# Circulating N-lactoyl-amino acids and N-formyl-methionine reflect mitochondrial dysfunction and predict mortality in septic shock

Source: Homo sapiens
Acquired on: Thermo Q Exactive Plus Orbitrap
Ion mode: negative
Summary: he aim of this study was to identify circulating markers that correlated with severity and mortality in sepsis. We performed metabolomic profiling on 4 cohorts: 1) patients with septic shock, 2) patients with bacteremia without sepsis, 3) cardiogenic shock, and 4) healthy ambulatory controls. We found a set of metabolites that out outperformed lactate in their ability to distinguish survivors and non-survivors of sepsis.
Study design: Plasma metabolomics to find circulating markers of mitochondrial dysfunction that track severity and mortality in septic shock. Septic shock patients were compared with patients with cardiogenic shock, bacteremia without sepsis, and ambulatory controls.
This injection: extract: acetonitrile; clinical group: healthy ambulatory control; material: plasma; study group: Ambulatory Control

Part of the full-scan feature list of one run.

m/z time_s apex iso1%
96.970 412 2.4e5 -
117.016 412 9.3e4 -
448.989 412 7.6e4 -
530.030 412 6.8e4 -
725.014 412 6.5e4 44
224.073 412 6.4e4 -
401.069 412 6.4e4 -
158.989 412 4.8e4 -
407.089 412 4.6e4 -
157.994 412 4.0e4 -
538.015 412 3.5e4 -
353.017 412 3.5e4 -
87.009 413 5.0e5 5
344.004 413 3.5e5 -
433.015 413 3.4e5 12
85.030 413 3.1e5 -
293.997 413 1.1e5 -
250.987 413 8.6e4 -
515.018 413 8.2e4 -
223.082 413 5.7e4 -
280.043 413 5.6e4 -
337.040 413 5.3e4 -
238.093 413 5.0e4 -
658.069 413 3.8e4 -
348.000 413 3.4e4 -
129.019 414 4.9e5 -
147.030 414 2.9e5 -
261.073 414 5.3e4 -
91.030 416 2.4e5 -
368.986 416 6.7e4 -
191.049 416 6.2e4 -
247.057 416 5.1e4 -
335.158 416 4.9e4 -
358.033 416 3.3e4 -
555.010 416 3.0e4 -
342.000 417 6.3e5 -
383.120 417 7.9e4 -
293.135 417 7.6e4 -
473.007 417 6.3e4 -
196.976 417 5.6e4 -
425.130 417 5.3e4 -
731.031 417 4.5e4 -
114.936 417 3.9e4 -
274.105 417 3.1e4 -
96.960 418 5.1e5 -
503.162 418 4.5e5 24
563.183 418 3.3e5 21
341.109 418 1.7e5 -
221.067 418 1.2e5 -
191.109 418 1.0e5 -
299.156 418 6.5e4 -
645.186 418 6.1e4 -
143.035 418 5.3e4 -
300.005 418 4.1e4 -
585.165 418 3.9e4 -
465.122 418 3.6e4 -
426.022 418 3.5e4 -
443.140 418 2.9e4 -
439.032 419 1.3e5 -
112.052 419 1.2e5 -
343.973 419 6.8e4 -
162.049 419 3.8e4 -
84.009 419 3.6e4 -
256.236 419 3.4e4 -
296.038 421 4.0e5 7
357.029 421 2.5e5 -
343.978 421 5.8e4 -
253.032 421 4.1e4 -
227.087 421 4.1e4 -
521.035 421 4.0e4 -
530.992 421 3.0e4 -
141.011 422 5.7e4 -
365.988 422 4.4e4 -
307.151 423 1.9e5 -
313.172 423 1.3e5 -
160.025 423 9.1e4 -
164.978 423 4.6e4 -
163.025 424 1.0e5 -
74.007 424 3.6e4 -
276.972 424 2.9e4 -
120.012 426 3.1e5 -
260.999 426 2.7e5 7
320.062 426 1.7e5 13
137.036 426 9.1e4 -
300.991 426 8.1e4 -
343.003 426 7.9e4 -
151.984 426 7.7e4 -
240.015 426 4.7e4 -
152.047 426 4.5e4 -
144.030 426 3.2e4 -
147.030 427 3.4e5 -
100.986 427 2.7e5 -
195.051 427 2.3e5 9
165.040 427 1.5e5 -
174.041 427 1.4e5 -
203.068 427 6.5e4 -
213.002 427 6.3e4 -
302.052 427 5.7e4 -
118.942 427 5.4e4 -
286.974 428 1.3e5 -
